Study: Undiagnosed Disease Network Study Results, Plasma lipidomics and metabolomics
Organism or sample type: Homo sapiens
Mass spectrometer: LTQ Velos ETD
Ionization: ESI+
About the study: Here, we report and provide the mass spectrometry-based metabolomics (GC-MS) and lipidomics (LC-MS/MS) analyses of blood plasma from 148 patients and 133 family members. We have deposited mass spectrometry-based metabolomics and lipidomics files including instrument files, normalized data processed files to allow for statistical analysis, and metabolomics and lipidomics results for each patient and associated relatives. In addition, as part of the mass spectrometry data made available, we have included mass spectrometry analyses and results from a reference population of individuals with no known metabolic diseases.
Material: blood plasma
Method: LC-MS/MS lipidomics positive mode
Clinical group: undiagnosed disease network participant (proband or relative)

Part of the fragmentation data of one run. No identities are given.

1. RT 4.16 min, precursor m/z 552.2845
# dominant [over 33%]
465.150
# intermediate [8 to 33%]
239.066 327.234 494.062 533.498 534.359
# minor [up to 8%]
283.150 454.189 467.087 492.307 493.073 495.030 513.826 543.323

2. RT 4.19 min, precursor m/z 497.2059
# dominant [over 33%]
401.169 419.160 465.116
# intermediate [8 to 33%]
196.947 440.075 441.037 447.092 479.134
# minor [up to 8%]
301.109 371.132 438.999

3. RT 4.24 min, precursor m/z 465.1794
# dominant [over 33%]
387.086 409.034 433.056
# minor [up to 8%]
331.109 377.017 408.199

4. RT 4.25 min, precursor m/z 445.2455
# dominant [over 33%]
405.792 445.243
# intermediate [8 to 33%]
107.912 137.922 146.044 168.948 217.859 260.931 300.144 301.347 326.787 356.903 415.783

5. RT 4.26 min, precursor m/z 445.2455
# dominant [over 33%]
427.267 428.898
# intermediate [8 to 33%]
273.145 341.145 385.320 387.254 399.304 408.731 409.344 436.819
# minor [up to 8%]
240.817 358.748 381.189 413.229

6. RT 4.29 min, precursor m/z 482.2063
# dominant [over 33%]
331.133 339.250 392.052 409.118 465.178
# intermediate [8 to 33%]
91.960 115.110 164.920 245.096 281.989 394.046 463.210

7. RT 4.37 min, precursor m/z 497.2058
# dominant [over 33%]
401.147 419.123 465.109
# intermediate [8 to 33%]
196.980 440.055 441.061 447.080 479.117
# minor [up to 8%]
301.092 370.152 371.194 409.065 439.081 466.168

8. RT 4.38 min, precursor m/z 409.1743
# dominant [over 33%]
331.128 377.093
# intermediate [8 to 33%]
245.013 353.057 391.223
# minor [up to 8%]
165.003 351.145 352.075 390.397

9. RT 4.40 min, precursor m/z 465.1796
# dominant [over 33%]
387.099 409.043 433.055
# minor [up to 8%]
331.061 377.097 408.198

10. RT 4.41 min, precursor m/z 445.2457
# dominant [over 33%]
427.221 429.299
# intermediate [8 to 33%]
102.113 244.223 345.885 382.222 382.996 385.246 387.176 389.075 401.753 409.392 417.669 436.254

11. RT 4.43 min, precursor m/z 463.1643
# dominant [over 33%]
407.102
# intermediate [8 to 33%]
275.008 351.040 463.165

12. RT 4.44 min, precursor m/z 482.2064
# dominant [over 33%]
339.252 409.119 433.158 465.180
# intermediate [8 to 33%]
109.873 128.868 145.926 206.800 317.391 317.777 361.886 471.810
